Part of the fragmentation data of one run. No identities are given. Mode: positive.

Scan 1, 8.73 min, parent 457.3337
298.250:999 240.263:288 457.329:273 299.252:219 172.076:191 264.265:134 354.325:97 116.048:95 140.106:85 281.221:68 300.242:65 241.266:55 86.096:51 256.213:49 252.265:43 308.330:41 238.247:41 309.330:40 117.060:39 132.042:37 136.085:36 455.315:36

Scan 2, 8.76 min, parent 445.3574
165.087:999 205.118:211 428.358:181 177.088:161 203.102:137 149.093:135 163.108:132 166.092:126 191.099:119 164.079:108 429.356:72 217.114:53 219.132:50 427.347:50 189.123:48 175.108:47 206.118:41 233.148:33 161.093:28 232.133:28 173.123:26 179.102:25

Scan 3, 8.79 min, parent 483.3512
324.266:999 325.269:307 483.350:274 266.278:252 380.343:246 140.103:104 172.077:102 116.050:93 267.283:82 381.349:76 334.345:65 290.284:63 437.346:55 97.008:53 307.239:42 281.220:38 278.276:38 308.239:37 247.235:36 211.008:35 91.055:34 264.260:33

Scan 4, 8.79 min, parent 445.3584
165.088:999 428.356:307 177.088:160 205.116:132 219.132:118 164.083:111 175.110:111 219.016:106 215.014:95 216.021:91 166.088:86 203.105:83 139.070:70 121.098:69 149.098:67 120.076:61 231.133:56 163.073:51 191.099:51 206.120:50 232.146:49 109.100:48

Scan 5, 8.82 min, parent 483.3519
324.264:999 483.353:334 266.280:265 325.267:212 172.076:125 380.345:123 437.346:71 334.340:70 307.239:70 267.282:58 116.052:58 264.265:43 140.105:38 281.225:37 326.267:36 290.275:32 466.332:29 139.052:23 97.008:23 352.256:21

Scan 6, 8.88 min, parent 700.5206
276.263:999 277.266:235 502.450:197 259.236:167 244.223:137 520.461:108 294.273:103 340.278:94 503.453:67 504.464:64 184.070:55 521.464:46 310.266:42 247.238:41 260.238:40 322.268:38 682.510:36 245.224:34 264.266:29 341.278:25 505.470:25 490.452:23

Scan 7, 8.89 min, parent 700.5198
276.262:999 277.266:256 259.236:179 244.222:165 502.448:149 294.272:123 340.278:111 184.069:106 520.460:63 521.466:58 503.451:50 247.235:49 504.462:46 264.262:44 245.223:40 310.267:38 278.271:38 322.270:36 133.098:32 147.115:30 282.239:27 682.509:25

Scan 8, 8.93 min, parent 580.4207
184.070:999 104.105:239 185.072:174 580.422:128 397.360:121 321.329:72 562.411:65 320.338:59 258.106:58 312.114:54 356.706:54 263.262:52 577.369:52 245.059:51 548.597:50 127.005:49 207.215:48 137.055:45 86.096:43 434.408:43 410.354:42 227.056:42

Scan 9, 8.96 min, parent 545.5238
527.520:999 545.527:694 528.525:251 529.518:130 264.263:77 331.308:63 530.608:61 407.243:52 176.064:50 186.133:50 344.011:48 200.917:47 236.965:46 510.451:45 238.145:43 455.361:43 527.621:43 265.268:42 232.118:41 293.138:41 433.351:41 225.789:41

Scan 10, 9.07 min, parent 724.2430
683.219:999 685.218:433 684.222:284 686.222:117 101.069:81 667.184:61 669.188:38 629.185:26 687.220:21

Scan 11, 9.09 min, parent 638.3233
509.172:999 223.045:614 565.234:387 621.294:357 453.113:343 279.108:335 510.175:312 271.198:293 335.169:266 241.059:235 622.302:162 215.141:149 397.062:117 566.240:102 205.067:79 335.209:77 336.174:75 454.115:73 176.109:67 567.344:67 296.877:65 416.309:62

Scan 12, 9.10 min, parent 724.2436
683.216:999 685.217:447 684.222:391 686.220:108 669.189:59 667.193:48 687.226:34 101.068:26 415.102:25 627.163:25 549.210:21 629.170:20

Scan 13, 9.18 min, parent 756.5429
756.544:999 264.262:18 184.067:17 502.317:17 754.496:6 138.051:6 734.519:6 151.155:5 322.186:5 594.494:5 133.100:5

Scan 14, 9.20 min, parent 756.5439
756.546:999 184.071:39 204.085:37 126.052:37 753.587:28 264.264:27 604.598:27 419.156:26 137.040:25 395.249:24 138.060:24 576.482:24 567.246:24 293.205:23 137.092:23 586.575:23 122.101:22 340.356:22 418.756:22 464.120:22 200.982:20 190.897:19

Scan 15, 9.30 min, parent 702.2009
184.071:999 355.062:830 299.054:542 359.022:417 223.060:414 356.063:404 285.004:403 371.090:185 373.074:183 281.047:183 225.037:178 303.018:176 341.006:171 167.053:166 429.082:158 357.063:155 224.059:118 297.076:113 286.007:108 372.095:83 300.055:80 185.075:80

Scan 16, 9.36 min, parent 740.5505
740.551:999 578.497:28 579.501:26 184.071:15 301.210:13 254.865:12 188.034:12 142.045:11 285.044:11 125.068:11 348.278:10 168.139:10 182.149:10 204.104:10 130.067:10 138.054:10 556.498:9 165.158:9 329.810:9 164.922:9 333.079:9 348.954:8

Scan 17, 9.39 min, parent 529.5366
529.536:999 142.937:193 527.421:41 263.249:37 145.072:36 220.206:29 252.868:28 281.994:28 371.141:26 527.516:26 342.323:25 266.289:24 516.522:24 177.103:24 133.050:23 520.334:23 219.999:22 175.146:22 244.248:22 445.368:22

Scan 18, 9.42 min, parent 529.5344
529.536:999 142.936:424 171.114:35 487.237:31 511.305:30 243.207:27 222.985:27 314.121:27 526.537:27 152.068:26 242.254:26 307.149:26 160.952:25 279.208:25 139.059:24 201.153:24 202.892:24 284.252:24 292.315:24 367.287:24 162.946:23

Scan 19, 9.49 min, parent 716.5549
264.264:999 252.264:207 265.266:181 518.484:181 282.273:117 536.495:102 506.484:78 519.488:72 520.499:59 184.070:56 253.267:47 698.542:45 272.254:41 537.498:35 266.273:21 507.489:20 283.277:20

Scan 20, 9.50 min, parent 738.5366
738.536:999 484.318:14 576.478:11 736.572:10 485.319:9 699.199:6 176.963:6 356.261:5 135.077:5 696.642:5 202.893:5

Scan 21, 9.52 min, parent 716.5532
264.264:999 252.264:259 265.266:167 518.484:149 536.492:98 282.274:93 519.487:75 506.483:58 184.070:56 520.496:45 698.546:38 272.254:37 253.270:37 537.499:32 266.278:30 283.278:20

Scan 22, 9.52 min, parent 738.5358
738.536:999 699.200:47 484.322:25 184.074:20 165.092:15 431.083:11 115.963:11 320.089:11 308.102:10 438.209:10 204.053:10 481.260:10 265.264:10 312.313:10 287.986:10 287.129:10 345.316:10 315.893:10 440.288:9 415.088:9 480.219:9 629.455:9

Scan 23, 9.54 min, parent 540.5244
538.525:999 282.275:579 300.284:440 276.264:314 540.524:296 283.277:206 301.286:123 284.294:111 277.268:97 254.284:81 252.264:81 253.265:67 256.257:57 247.237:56 294.271:56 522.473:52 278.271:51 264.264:50 184.882:48 285.290:47 95.085:46 226.212:44

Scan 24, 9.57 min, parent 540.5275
538.525:999 300.285:429 282.274:405 540.529:238 284.291:158 301.287:108 283.273:102 276.262:89 281.289:48 254.279:46 523.480:45 264.255:43 270.272:40 371.127:39 142.117:37 95.086:35 133.098:33 285.293:32 252.262:32 253.266:32 108.070:31 154.160:30

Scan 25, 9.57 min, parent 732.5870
184.071:999 552.526:272 553.526:115 570.539:110 185.076:98 534.517:92 284.284:61 571.536:55 535.518:47 268.258:44 266.284:43 298.307:40 730.555:34 302.298:33 554.527:33 552.607:27 351.234:24 582.234:24 255.258:24 179.185:23 502.263:23 155.005:22

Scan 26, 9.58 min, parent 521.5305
491.525:999 240.264:436 492.525:408 521.529:259 504.510:204 264.264:162 518.544:157 474.494:133 519.556:125 241.264:122 493.522:110 190.898:109 265.274:95 477.526:94 188.124:81 252.266:81 252.874:74 488.474:74 251.074:68 200.161:63 108.050:60 147.116:60

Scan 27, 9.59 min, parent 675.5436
357.272:999 358.275:236 321.255:129 261.180:94 359.277:90 275.195:79 175.149:74 195.139:73 247.162:72 339.260:72 229.191:70 135.119:67 249.179:66 189.162:61 181.122:59 266.279:56 657.511:51 311.266:49 222.155:48 265.247:48 178.163:47 163.147:47

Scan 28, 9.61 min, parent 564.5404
564.538:999 310.305:184 300.285:139 282.276:127 562.534:66 270.277:63 283.277:57 561.391:49 264.261:49 301.278:37 327.326:37 110.070:28 250.247:28 338.090:28 217.140:28 298.264:28 243.113:26 261.036:25 383.144:25 93.072:24 219.059:24 549.384:24

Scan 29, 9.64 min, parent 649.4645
649.468:999 335.237:122 334.236:113 264.257:111 421.257:108 371.262:99 485.292:85 170.095:84 173.127:84 563.444:82 519.171:74 243.011:71 230.131:65 285.250:65 121.099:61 351.998:61 255.242:60 261.041:60 635.468:60 562.424:58 254.200:57 360.044:56

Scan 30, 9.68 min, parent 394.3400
394.340:999 134.094:158 322.246:104 323.254:58 251.161:12 268.176:11 355.243:9 252.179:6 253.152:6 135.097:6 324.256:6 225.161:5

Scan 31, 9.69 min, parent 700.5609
264.264:999 265.269:247 184.068:199 282.277:188 520.499:127 502.490:119 531.443:81 221.082:62 698.990:61 211.142:60 490.496:57 561.161:51 283.278:50 252.262:46 421.249:46 165.091:46 148.919:44 698.472:43 157.098:43 147.113:42 148.048:42 384.916:42

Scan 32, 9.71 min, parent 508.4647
262.248:999 263.251:214 280.259:159 250.249:87 228.226:49 281.263:37 268.292:30 229.229:21 240.265:20

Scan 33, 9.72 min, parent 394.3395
394.339:999 134.096:157 268.177:153 215.136:48 135.108:29 243.166:29 111.104:28 148.114:28 179.114:27 224.150:27 269.183:26 288.081:25 221.125:25 185.070:23 322.249:23 173.096:22 251.119:21 226.107:21 197.195:20 161.127:20 314.099:20 323.250:20

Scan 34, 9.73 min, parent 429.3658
165.089:999 205.120:293 163.108:194 177.086:173 219.131:169 429.360:150 191.106:140 137.096:138 166.092:95 149.093:90 190.095:74 109.099:74 187.109:73 203.140:69 189.126:67 201.128:67 261.177:61 303.223:55 135.080:53 186.099:53 233.151:52 159.117:48

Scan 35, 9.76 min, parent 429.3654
165.089:999 149.092:281 205.117:197 191.100:194 163.108:179 177.091:163 219.133:131 166.093:84 135.078:79 189.121:77 175.109:56 427.262:53 429.366:53 192.112:52 173.095:52 162.096:50 187.143:49 145.062:48 179.103:47 220.140:47 137.089:45 95.087:44

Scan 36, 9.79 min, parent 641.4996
237.218:999 294.238:635 266.243:429 145.058:344 312.252:294 381.272:215 399.278:209 238.218:197 106.050:153 163.068:142 219.203:101 295.246:93 308.257:88 623.475:86 400.284:78 280.253:78 267.248:68 382.273:58 135.119:58 146.065:57 264.265:56 140.063:53

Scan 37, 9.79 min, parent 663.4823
663.482:999 421.259:197 576.455:130 577.448:51 645.475:45 422.263:39 334.232:26 601.484:24 558.444:22 403.252:17 602.490:14 619.516:14 128.031:11 237.218:11 268.257:11 646.477:11 530.443:10 87.032:10 429.394:10 577.526:9 661.608:9 436.295:9

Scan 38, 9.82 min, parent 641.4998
237.218:999 145.059:729 266.244:675 294.237:557 381.267:260 312.246:250 238.221:229 163.068:193 399.281:179 280.259:136 267.250:134 219.207:128 106.049:115 295.242:82 111.113:69 400.279:62 284.249:60 146.063:54 116.035:53 149.131:52 313.250:50 143.040:46

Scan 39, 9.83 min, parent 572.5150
282.274:999 264.263:537 554.510:326 300.284:276 265.275:226 555.512:198 283.277:186 301.291:145 270.275:133 252.265:127 536.490:125 265.246:123 109.096:86 570.565:83 177.164:82 266.287:79 537.478:76 266.250:75 375.316:75 114.090:72 325.288:71 240.264:70

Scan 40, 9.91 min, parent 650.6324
264.263:999 265.268:288 630.476:263 631.480:195 282.275:172 349.168:163 615.449:142 252.262:100 351.174:94 632.617:75 616.456:73 362.173:72 202.114:61 364.187:59 283.278:54 292.298:54 405.222:48 614.610:48 253.265:41 483.332:40 366.206:39 350.179:38

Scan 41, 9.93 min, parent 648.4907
264.264:999 615.457:307 630.473:257 282.273:239 252.264:210 349.161:153 364.186:141 265.268:126 202.120:118 631.475:108 616.453:98 351.170:75 632.490:75 350.169:61 614.443:57 632.646:55 336.152:51 362.171:47 617.461:43 352.180:39 283.267:39 318.145:37

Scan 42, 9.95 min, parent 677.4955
677.495:999 590.464:132 435.275:132 591.468:34 436.283:30 659.492:29 348.241:27 572.451:17 592.475:12 128.030:10 373.278:9 616.503:9 615.504:9 544.467:9 417.272:8 145.063:7 309.257:6 660.494:6 453.281:6 573.454:6 437.275:5 514.446:5

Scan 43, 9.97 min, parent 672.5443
308.252:999 280.259:681 251.233:460 395.284:407 326.265:303 413.291:300 145.058:268 106.049:197 233.225:155 163.068:149 396.288:125 309.257:120 637.509:103 252.244:76 327.261:63 330.259:59 310.253:56 116.032:56 281.262:55 254.244:55 414.295:49 137.134:43

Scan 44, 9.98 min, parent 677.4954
677.494:999 435.273:166 590.466:160 591.469:43 436.282:41 659.488:36 348.242:31 572.456:24 128.030:24 417.265:21 660.494:17 615.496:12 544.455:11 373.271:9 616.494:8 592.469:8 349.248:7 453.284:6 110.019:6 418.259:6 633.522:5

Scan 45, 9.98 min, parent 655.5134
280.259:999 308.254:572 395.285:362 326.262:362 145.058:360 251.236:360 413.294:286 309.255:249 106.048:240 233.225:207 396.284:161 298.265:123 265.267:121 252.234:93 637.505:91 149.132:90 653.369:89 163.148:86 281.261:79 163.068:71 155.140:70 111.112:68

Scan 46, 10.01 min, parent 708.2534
667.229:999 669.223:522 668.226:419 670.224:198 651.197:175 685.236:86 433.111:83 671.204:65 653.198:63 687.236:60 708.247:57 611.171:55 668.722:54 317.034:51 434.114:48 672.215:41 284.808:38 435.105:38 184.073:37 266.076:36 652.211:35 385.078:34

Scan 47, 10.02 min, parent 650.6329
264.264:999 265.268:190 282.272:181 252.265:158 632.627:60 292.294:36 266.270:25 211.200:24 614.626:21 253.262:21

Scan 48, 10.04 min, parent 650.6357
264.264:999 265.268:178 282.273:178 252.266:129 283.275:36 648.445:25

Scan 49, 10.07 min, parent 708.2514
667.228:999 669.228:520 668.234:418 670.222:184 651.202:184 671.208:101 708.258:87 433.122:76 685.236:72 383.075:64 578.496:60 184.080:56 317.037:45 668.723:45 142.936:42 315.051:39 686.230:36 595.140:35 667.500:34 687.236:33 672.213:32 574.121:32

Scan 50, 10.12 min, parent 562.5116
264.264:999 265.267:201 262.248:150 282.272:136 252.265:99 250.248:43 225.116:38 293.207:32 248.053:31 225.094:26 176.070:26 408.338:25 191.999:25 151.015:24 548.498:24 559.119:23 253.269:23 560.449:23 402.332:22 348.363:22 283.285:20

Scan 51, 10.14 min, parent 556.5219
264.264:999 252.265:250 265.266:179 282.276:167 253.270:81 312.250:77 300.286:52 538.515:47 121.099:39 284.285:34 313.256:33 554.560:32 135.114:31 237.221:30 266.273:26 539.515:25 270.283:23 238.220:23 283.280:22

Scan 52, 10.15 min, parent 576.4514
576.453:999 334.230:162 357.167:37 124.000:35 559.535:31 288.044:30 311.081:29 125.094:29 256.267:28 574.394:28 370.046:26 533.261:26 239.200:25 311.278:24 215.174:24 206.890:24 514.127:23

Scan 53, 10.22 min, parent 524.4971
250.249:999 264.264:420 268.261:251 522.587:155 251.254:142 265.269:99 238.259:66 252.260:62 191.896:49 268.293:36 256.262:33 282.271:33 239.250:31 283.274:31 521.327:31 208.915:24 264.074:24 122.069:23 193.202:22 381.316:22

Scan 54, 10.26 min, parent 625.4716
625.471:999 622.023:467 623.025:305 539.997:96 477.982:87 558.013:47 540.996:43 261.142:39 559.019:33 248.977:32 289.941:26 622.147:25 622.500:25 95.085:24 567.108:23 455.344:21 215.031:20 285.945:20 264.266:19 415.971:19 349.953:19 455.989:19

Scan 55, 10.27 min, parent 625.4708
625.471:999 622.022:119 623.020:56 539.992:19 201.111:15 475.989:10 477.979:9 413.970:8 455.980:7 151.075:7 414.965:7 478.979:6 558.015:6 520.000:6 623.493:6 494.005:6 540.999:5 202.121:5 315.271:5 217.139:5

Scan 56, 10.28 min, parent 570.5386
552.526:999 284.290:796 266.280:492 534.521:406 553.530:339 282.277:208 326.300:165 268.260:152 535.520:138 267.285:137 285.295:124 310.299:111 300.286:106 570.536:104 109.098:85 254.278:85 283.277:82 554.533:69 268.291:66 308.290:65 298.298:63 121.097:61

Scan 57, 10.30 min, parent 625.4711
625.471:999 622.021:464 623.018:142 539.993:68 477.976:51 541.020:46 216.137:32 559.010:30 291.926:28 413.975:27 558.011:26 476.989:25 311.938:25 275.200:22 475.984:21 248.980:21 217.119:20 415.976:20 137.092:18 97.111:18 264.203:17 186.964:17

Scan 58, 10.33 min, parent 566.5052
548.494:999 549.497:461 566.503:356 326.264:244 308.254:210 240.264:191 226.175:186 282.278:116 550.504:110 266.280:100 328.311:94 309.255:82 277.215:79 147.116:78 284.293:76 309.230:73 438.393:72 312.315:67 310.310:61 406.359:60 311.307:55 546.505:53

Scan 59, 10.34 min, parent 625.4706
622.022:999 623.024:483 625.474:203 540.002:143 455.982:84 237.045:79 211.101:55 134.044:54 478.981:51 311.957:47 180.868:45 483.271:44 250.255:43 541.016:43 567.400:43 95.088:41 123.057:41 270.255:41 359.030:41 564.298:40 201.957:39 434.992:39

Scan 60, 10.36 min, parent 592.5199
574.510:999 592.518:307 575.516:300 266.283:129 326.263:116 308.252:110 226.176:103 590.469:103 576.518:87 295.227:55 309.249:46 542.481:43 430.366:38 276.226:37 432.380:37 464.409:37 149.131:33 153.089:33 267.279:31 556.500:29 462.391:28 327.272:28

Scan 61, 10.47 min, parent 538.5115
264.265:999 265.268:198 282.276:166 252.265:141 253.267:30 256.261:26 283.277:24

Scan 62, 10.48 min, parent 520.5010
264.264:999 282.274:206 265.270:164 252.264:89 256.257:47 266.270:29 283.278:29 95.087:24 520.498:23

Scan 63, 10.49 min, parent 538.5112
264.264:999 265.267:186 282.274:135 252.265:106 266.270:25

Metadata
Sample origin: Mus musculus
Acquired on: impact
Run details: health: healthy; material: caecum tissue; extract: methanol-water (1:1); method: C18 RP-UHPLC, Bruker Maxis Impact, positive ESI
Dataset: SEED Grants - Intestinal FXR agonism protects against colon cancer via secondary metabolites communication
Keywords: SEED Grants, Mouse, GNPS, Metabolomics
Repository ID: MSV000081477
